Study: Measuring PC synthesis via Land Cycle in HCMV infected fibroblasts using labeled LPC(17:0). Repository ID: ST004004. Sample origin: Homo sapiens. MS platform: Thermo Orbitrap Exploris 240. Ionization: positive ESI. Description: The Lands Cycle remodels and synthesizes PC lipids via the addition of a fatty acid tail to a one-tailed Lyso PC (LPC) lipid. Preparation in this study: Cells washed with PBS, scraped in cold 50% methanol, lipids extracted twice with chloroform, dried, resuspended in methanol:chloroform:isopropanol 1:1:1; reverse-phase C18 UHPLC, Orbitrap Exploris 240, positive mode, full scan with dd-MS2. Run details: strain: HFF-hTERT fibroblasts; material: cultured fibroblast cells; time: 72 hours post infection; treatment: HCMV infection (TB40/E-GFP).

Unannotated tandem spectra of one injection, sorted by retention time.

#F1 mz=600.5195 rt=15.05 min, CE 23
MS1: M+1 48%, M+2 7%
mz[133.0860]=0.193, mz[136.8307]=0.179, mz[140.9950]=0.193, mz[202.0779]=1.000, mz[228.9610]=0.322, mz[238.1486]=0.181, mz[239.7850]=0.206, mz[249.7696]=0.170, mz[337.9428]=0.194, mz[386.8635]=0.181, mz[484.3960]=0.192

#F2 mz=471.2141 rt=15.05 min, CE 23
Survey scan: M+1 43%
mz[117.8412]=0.015, mz[138.1137]=0.015, mz[185.0284]=0.020, mz[202.0779]=0.056, mz[228.9603]=0.021, mz[228.9725]=0.019, mz[235.1191]=0.017, mz[237.1338]=0.046, mz[282.9179]=0.020, mz[405.3210]=0.050, mz[416.8586]=0.016, mz[471.2144]=1.000

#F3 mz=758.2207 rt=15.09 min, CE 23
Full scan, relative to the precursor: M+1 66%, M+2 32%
mz[120.0491]=0.048, mz[149.0451]=0.121, mz[180.1858]=0.056, mz[180.1964]=0.049, mz[184.0736]=0.089, mz[221.0843]=0.243, mz[225.0434]=0.119, mz[239.0949]=0.243, mz[281.0507]=0.458, mz[295.1038]=0.107, mz[299.0616]=1.000, mz[341.0180]=0.109, mz[355.0700]=0.543, mz[359.0284]=0.342, mz[415.0366]=0.520, mz[429.0889]=0.665, mz[503.1082]=0.622, mz[758.2230]=0.082

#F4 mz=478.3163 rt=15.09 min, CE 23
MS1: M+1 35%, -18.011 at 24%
mz[58.0528]=0.884, mz[89.8981]=0.829, mz[106.9611]=0.717, mz[228.9585]=0.914, mz[228.9716]=1.000, mz[232.0583]=0.787, mz[399.9313]=0.715, mz[421.1562]=0.814

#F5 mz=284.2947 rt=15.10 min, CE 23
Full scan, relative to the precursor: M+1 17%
mz[284.2945]=1.000

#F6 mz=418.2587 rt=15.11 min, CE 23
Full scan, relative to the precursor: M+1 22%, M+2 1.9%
mz[92.9858]=0.128, mz[143.1486]=0.123, mz[154.8016]=0.120, mz[217.7517]=0.129, mz[228.9655]=1.000, mz[233.2816]=0.124, mz[243.7249]=0.135, mz[259.0566]=0.121, mz[284.1234]=0.135, mz[293.2647]=0.121, mz[303.1386]=0.147, mz[367.6745]=0.127, mz[418.2576]=0.198

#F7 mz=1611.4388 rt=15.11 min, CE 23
mz[221.0844]=0.451, mz[222.0852]=0.115, mz[225.0434]=0.233, mz[239.0955]=0.310, mz[274.6406]=0.093, mz[281.0511]=0.352, mz[295.1031]=0.168, mz[299.0619]=0.282, mz[300.0627]=0.136, mz[341.0157]=0.164, mz[355.0699]=1.000, mz[356.0705]=0.242, mz[357.0662]=0.095, mz[359.0289]=0.175, mz[369.1216]=0.151, mz[371.1010]=0.130, mz[429.0891]=0.452, mz[430.0903]=0.143

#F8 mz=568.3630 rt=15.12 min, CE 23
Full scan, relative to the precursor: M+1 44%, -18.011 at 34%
mz[107.9672]=0.151, mz[228.9614]=0.181, mz[287.9350]=0.180, mz[483.2720]=1.000

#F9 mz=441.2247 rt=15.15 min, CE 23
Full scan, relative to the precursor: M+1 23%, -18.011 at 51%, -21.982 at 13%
mz[228.9610]=0.006, mz[441.2242]=1.000

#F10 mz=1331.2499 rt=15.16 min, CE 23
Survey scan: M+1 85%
mz[149.1329]=1.000, mz[161.1333]=0.695, mz[163.1487]=0.642, mz[191.1796]=0.478, mz[202.0890]=0.636, mz[367.6644]=0.408, mz[369.6672]=0.391, mz[392.2513]=0.355, mz[743.7572]=0.430, mz[845.9946]=0.390, mz[1046.1897]=0.454

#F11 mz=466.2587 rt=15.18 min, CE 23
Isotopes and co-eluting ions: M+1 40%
mz[68.0351]=0.243, mz[104.1298]=0.225, mz[107.9667]=0.411, mz[135.0154]=0.221, mz[228.9684]=1.000, mz[251.3056]=0.260, mz[379.7425]=0.281, mz[381.1676]=0.534, mz[423.7406]=0.291

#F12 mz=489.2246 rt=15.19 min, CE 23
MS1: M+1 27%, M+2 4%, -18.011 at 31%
mz[228.9668]=0.010, mz[377.1865]=0.013, mz[433.2502]=0.011, mz[489.2249]=1.000

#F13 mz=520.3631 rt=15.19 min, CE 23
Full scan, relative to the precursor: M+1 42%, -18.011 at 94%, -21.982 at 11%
mz[228.9690]=1.000, mz[452.7035]=0.570

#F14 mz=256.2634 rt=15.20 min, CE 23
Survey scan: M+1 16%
mz[256.2632]=1.000

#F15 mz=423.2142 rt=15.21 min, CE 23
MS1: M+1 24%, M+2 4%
mz[89.0598]=0.009, mz[91.9106]=0.006, mz[133.0857]=0.008, mz[224.1826]=0.006, mz[228.9599]=0.014, mz[305.6986]=0.006, mz[317.8709]=0.006, mz[351.8561]=0.006, mz[423.2139]=1.000

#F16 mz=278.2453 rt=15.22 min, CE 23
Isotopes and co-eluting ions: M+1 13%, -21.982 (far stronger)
mz[55.9348]=0.148, mz[202.0890]=0.230, mz[228.9693]=0.190, mz[278.2451]=1.000

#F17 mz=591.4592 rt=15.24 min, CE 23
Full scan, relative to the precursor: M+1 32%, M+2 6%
mz[228.9715]=0.005, mz[591.4585]=1.000

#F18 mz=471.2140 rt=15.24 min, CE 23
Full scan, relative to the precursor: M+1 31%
mz[57.9847]=0.020, mz[71.9816]=0.015, mz[101.0459]=0.017, mz[123.1028]=0.018, mz[169.0345]=0.016, mz[228.9715]=0.044, mz[230.1670]=0.019, mz[237.1335]=0.058, mz[405.3206]=0.032, mz[471.2139]=1.000

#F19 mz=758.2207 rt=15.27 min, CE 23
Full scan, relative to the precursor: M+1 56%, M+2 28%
mz[149.0454]=0.090, mz[167.0558]=0.080, mz[184.0738]=0.117, mz[221.0849]=0.213, mz[225.0432]=0.129, mz[228.9660]=0.366, mz[239.0951]=0.183, mz[281.0510]=0.484, mz[295.1031]=0.071, mz[299.0616]=1.000, mz[341.0184]=0.144, mz[349.3212]=0.052, mz[355.0698]=0.515, mz[359.0284]=0.364, mz[415.0365]=0.603, mz[429.0883]=0.752, mz[503.1074]=0.703, mz[758.2214]=0.091

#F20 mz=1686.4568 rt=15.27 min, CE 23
mz[239.0955]=0.158, mz[281.0514]=0.215, mz[285.0108]=0.095, mz[295.1031]=0.171, mz[299.0616]=0.325, mz[300.0622]=0.114, mz[341.0176]=0.172, mz[354.0248]=0.116, mz[355.0697]=1.000, mz[356.0710]=0.244, mz[357.0672]=0.184, mz[359.0285]=0.204, mz[415.0374]=0.129, mz[429.0890]=0.467, mz[430.0902]=0.273, mz[439.9427]=0.085, mz[503.1098]=0.155, mz[1361.4081]=0.092

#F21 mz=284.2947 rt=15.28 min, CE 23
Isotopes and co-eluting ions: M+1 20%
mz[284.2944]=1.000

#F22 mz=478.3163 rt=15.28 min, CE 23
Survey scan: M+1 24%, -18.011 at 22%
mz[60.9673]=0.384, mz[73.0200]=0.376, mz[205.1029]=0.393, mz[228.9618]=1.000, mz[264.2569]=0.418

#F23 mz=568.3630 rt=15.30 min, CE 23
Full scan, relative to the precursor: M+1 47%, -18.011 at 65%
mz[88.0586]=0.146, mz[107.9670]=0.189, mz[202.0781]=0.693, mz[216.8513]=0.126, mz[228.9676]=0.252, mz[262.2266]=0.124, mz[331.1892]=0.126, mz[483.2719]=1.000, mz[513.8717]=0.118, mz[552.3146]=0.148

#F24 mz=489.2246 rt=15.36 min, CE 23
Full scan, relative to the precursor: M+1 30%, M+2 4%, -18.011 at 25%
mz[228.9655]=0.009, mz[377.1879]=0.015, mz[433.2504]=0.010, mz[489.2247]=1.000

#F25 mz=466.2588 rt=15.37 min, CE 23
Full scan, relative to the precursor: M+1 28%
mz[91.0476]=0.895, mz[91.0512]=0.866, mz[129.0013]=1.000, mz[372.3567]=0.867, mz[381.1687]=0.951

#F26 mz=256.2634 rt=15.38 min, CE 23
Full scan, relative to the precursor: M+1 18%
mz[256.1862]=0.007, mz[256.2632]=1.000

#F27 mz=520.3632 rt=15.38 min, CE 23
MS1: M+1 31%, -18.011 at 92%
mz[79.8958]=0.513, mz[172.0491]=0.529, mz[202.0890]=1.000, mz[228.9658]=0.977, mz[266.9634]=0.532, mz[327.7284]=0.598, mz[395.4849]=0.541

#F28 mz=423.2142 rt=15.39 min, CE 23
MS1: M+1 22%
mz[63.0335]=0.006, mz[89.0598]=0.009, mz[109.9873]=0.006, mz[146.9997]=0.007, mz[157.1219]=0.005, mz[160.8936]=0.006, mz[195.8743]=0.006, mz[228.9688]=0.020, mz[423.2138]=1.000

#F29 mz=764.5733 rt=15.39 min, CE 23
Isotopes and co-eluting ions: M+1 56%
mz[80.1043]=0.027, mz[84.0187]=0.031, mz[85.1013]=0.045, mz[102.1276]=1.000, mz[145.1174]=0.031, mz[228.9587]=0.054, mz[551.3276]=0.047, mz[607.3900]=0.155, mz[648.5715]=0.029, mz[663.4527]=0.215

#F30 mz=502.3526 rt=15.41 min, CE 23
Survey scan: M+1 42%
mz[138.8486]=0.246, mz[216.8248]=0.247, mz[228.9686]=1.000, mz[260.0105]=0.234, mz[281.0518]=0.467, mz[294.3077]=0.327, mz[299.0610]=0.415, mz[350.8927]=0.254, mz[415.0366]=0.645

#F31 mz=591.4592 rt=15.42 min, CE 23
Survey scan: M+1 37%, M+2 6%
mz[228.9682]=0.012, mz[591.4583]=1.000

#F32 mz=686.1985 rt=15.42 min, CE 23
mz[207.2611]=0.076, mz[221.0845]=0.117, mz[224.0507]=0.077, mz[225.0420]=0.104, mz[228.9639]=0.091, mz[239.0956]=0.129, mz[343.0163]=0.079, mz[355.0701]=0.317, mz[356.0699]=0.126, mz[357.0673]=0.343, mz[359.0284]=0.268, mz[360.0284]=0.113, mz[361.0275]=0.191, mz[380.3546]=0.078, mz[429.0898]=0.336, mz[430.0881]=0.333, mz[431.0861]=1.000, mz[686.2018]=0.163

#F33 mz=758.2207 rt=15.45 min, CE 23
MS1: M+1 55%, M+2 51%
mz[149.0452]=0.093, mz[167.0553]=0.070, mz[184.0734]=0.095, mz[202.0889]=0.101, mz[221.0843]=0.224, mz[225.0432]=0.099, mz[228.9623]=0.167, mz[239.0947]=0.175, mz[281.0511]=0.460, mz[295.1035]=0.084, mz[299.0616]=1.000, mz[341.0184]=0.131, mz[355.0695]=0.453, mz[359.0288]=0.342, mz[415.0366]=0.504, mz[429.0883]=0.641, mz[503.1074]=0.607, mz[758.2265]=0.066

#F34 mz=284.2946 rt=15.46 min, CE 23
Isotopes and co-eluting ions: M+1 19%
mz[284.2943]=1.000

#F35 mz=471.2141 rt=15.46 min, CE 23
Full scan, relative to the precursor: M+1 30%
mz[64.0324]=0.014, mz[71.8978]=0.014, mz[78.9013]=0.014, mz[83.9696]=0.015, mz[202.0657]=0.027, mz[219.1231]=0.022, mz[228.9622]=0.028, mz[237.1340]=0.049, mz[471.2140]=1.000

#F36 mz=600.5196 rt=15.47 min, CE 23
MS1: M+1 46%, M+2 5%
mz[65.0207]=0.466, mz[65.9432]=0.481, mz[89.0597]=0.976, mz[97.9426]=0.547, mz[133.0858]=0.777, mz[353.1348]=0.561, mz[362.7238]=0.575, mz[415.2542]=1.000, mz[458.2764]=0.578

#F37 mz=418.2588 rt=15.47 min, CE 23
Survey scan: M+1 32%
mz[61.9700]=0.433, mz[119.8391]=0.454, mz[145.9494]=0.543, mz[189.0657]=0.436, mz[192.9459]=0.526, mz[228.9643]=1.000, mz[407.2523]=0.473, mz[418.2558]=0.712

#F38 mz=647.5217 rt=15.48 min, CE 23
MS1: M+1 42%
mz[563.4285]=0.019, mz[647.5219]=1.000

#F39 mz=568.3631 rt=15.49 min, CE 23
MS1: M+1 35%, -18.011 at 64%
mz[69.0754]=0.152, mz[135.9929]=0.139, mz[156.8069]=0.177, mz[171.9285]=0.137, mz[228.9687]=0.287, mz[380.2159]=0.169, mz[418.0506]=0.141, mz[424.2343]=0.161, mz[437.1266]=0.177, mz[483.2703]=1.000

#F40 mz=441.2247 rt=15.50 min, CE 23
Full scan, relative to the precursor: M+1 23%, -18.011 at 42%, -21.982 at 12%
mz[441.2244]=1.000, mz[441.2980]=0.035

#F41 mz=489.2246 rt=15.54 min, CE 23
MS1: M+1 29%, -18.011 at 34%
mz[228.9608]=0.008, mz[228.9729]=0.008, mz[377.1877]=0.010, mz[433.2498]=0.020, mz[489.2247]=1.000

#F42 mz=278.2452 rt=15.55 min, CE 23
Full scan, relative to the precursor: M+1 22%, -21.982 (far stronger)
mz[102.9921]=0.130, mz[172.1168]=0.121, mz[202.0780]=0.731, mz[278.2454]=1.000

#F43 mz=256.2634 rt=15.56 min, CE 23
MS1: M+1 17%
mz[256.2633]=1.000

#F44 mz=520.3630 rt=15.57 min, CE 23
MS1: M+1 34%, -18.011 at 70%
mz[156.8205]=0.129, mz[202.0780]=1.000, mz[203.0845]=0.151, mz[228.9574]=0.179, mz[228.9706]=0.384, mz[235.1100]=0.127

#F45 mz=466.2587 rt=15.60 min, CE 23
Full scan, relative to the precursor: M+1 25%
mz[57.9797]=0.719, mz[107.9671]=1.000, mz[272.2745]=0.836, mz[285.7426]=0.649, mz[299.1067]=0.672, mz[381.1685]=0.881

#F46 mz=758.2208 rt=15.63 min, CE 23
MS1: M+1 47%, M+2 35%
mz[149.0450]=0.129, mz[167.0556]=0.089, mz[184.0741]=0.122, mz[221.0839]=0.250, mz[225.0428]=0.068, mz[228.9715]=0.138, mz[239.0955]=0.169, mz[281.0507]=0.407, mz[295.1041]=0.067, mz[299.0616]=1.000, mz[341.0186]=0.148, mz[355.0696]=0.419, mz[359.0284]=0.337, mz[415.0359]=0.470, mz[429.0883]=0.694, mz[445.1216]=0.051, mz[503.1074]=0.653, mz[758.2222]=0.084

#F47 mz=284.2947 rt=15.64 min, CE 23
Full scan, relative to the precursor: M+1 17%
mz[284.2944]=1.000

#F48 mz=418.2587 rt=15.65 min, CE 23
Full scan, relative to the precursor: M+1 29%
mz[61.0723]=0.412, mz[85.9554]=0.430, mz[127.8505]=0.412, mz[139.9958]=0.465, mz[146.0274]=0.442, mz[192.9994]=0.417, mz[228.9614]=1.000, mz[254.0969]=0.428, mz[271.1887]=0.436, mz[418.2567]=0.755

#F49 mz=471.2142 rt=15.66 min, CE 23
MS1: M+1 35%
mz[63.0596]=0.014, mz[85.9665]=0.013, mz[92.8645]=0.014, mz[101.9431]=0.018, mz[219.1230]=0.017, mz[237.1337]=0.054, mz[405.3223]=0.024, mz[471.2137]=1.000

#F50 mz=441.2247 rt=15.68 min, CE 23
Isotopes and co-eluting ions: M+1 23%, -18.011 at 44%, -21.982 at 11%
mz[228.9628]=0.008, mz[441.2243]=1.000

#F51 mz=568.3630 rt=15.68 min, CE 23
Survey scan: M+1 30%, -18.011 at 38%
mz[60.0912]=0.135, mz[64.0208]=0.163, mz[74.9088]=0.169, mz[98.9669]=0.178, mz[108.9313]=0.145, mz[223.8747]=0.141, mz[302.3290]=0.146, mz[483.2705]=1.000

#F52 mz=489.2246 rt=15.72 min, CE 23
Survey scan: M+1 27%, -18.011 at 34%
mz[228.9676]=0.012, mz[377.1875]=0.012, mz[400.9836]=0.009, mz[433.2508]=0.015, mz[489.2245]=1.000

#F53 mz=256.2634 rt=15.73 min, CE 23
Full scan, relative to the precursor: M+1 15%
mz[256.2632]=1.000

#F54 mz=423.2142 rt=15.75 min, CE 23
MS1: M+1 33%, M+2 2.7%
mz[85.8880]=0.006, mz[89.0598]=0.011, mz[103.0927]=0.007, mz[228.9654]=0.011, mz[276.8166]=0.006, mz[360.3483]=0.006, mz[418.3389]=0.006, mz[423.2139]=1.000

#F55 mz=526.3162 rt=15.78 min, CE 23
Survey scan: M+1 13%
mz[69.9175]=0.071, mz[75.0401]=0.077, mz[107.9670]=0.205, mz[133.0864]=0.112, mz[174.0244]=0.073, mz[195.7816]=0.080, mz[273.0135]=0.070, mz[327.2012]=0.141, mz[391.1133]=0.080, mz[392.7040]=0.068, mz[434.7454]=0.074, mz[441.2245]=1.000

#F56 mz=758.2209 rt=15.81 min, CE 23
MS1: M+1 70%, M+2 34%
mz[149.0452]=0.101, mz[167.0557]=0.067, mz[184.0736]=0.089, mz[202.0889]=0.075, mz[221.0849]=0.187, mz[225.0424]=0.101, mz[239.0952]=0.180, mz[281.0506]=0.417, mz[295.1026]=0.063, mz[299.0615]=1.000, mz[341.0191]=0.153, mz[355.0696]=0.441, mz[359.0285]=0.336, mz[415.0368]=0.422, mz[429.0883]=0.613, mz[429.1166]=0.050, mz[503.1066]=0.565, mz[598.6299]=0.049

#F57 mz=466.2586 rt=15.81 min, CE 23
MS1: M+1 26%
mz[107.9669]=0.199, mz[202.0776]=1.000, mz[381.1667]=0.367

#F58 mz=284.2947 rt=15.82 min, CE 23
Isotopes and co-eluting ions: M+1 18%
mz[202.0781]=0.006, mz[284.2946]=1.000

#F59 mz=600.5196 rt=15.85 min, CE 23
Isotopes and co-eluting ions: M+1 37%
mz[89.0600]=0.246, mz[110.1130]=0.172, mz[202.0778]=1.000, mz[228.9604]=0.302, mz[228.9726]=0.269, mz[259.1073]=0.179, mz[395.3575]=0.166, mz[452.0905]=0.192

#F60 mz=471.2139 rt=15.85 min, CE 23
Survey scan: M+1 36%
mz[202.0775]=0.079, mz[228.9656]=0.019, mz[237.1336]=0.049, mz[396.7509]=0.014, mz[404.7711]=0.013, mz[405.3218]=0.050, mz[471.2141]=1.000
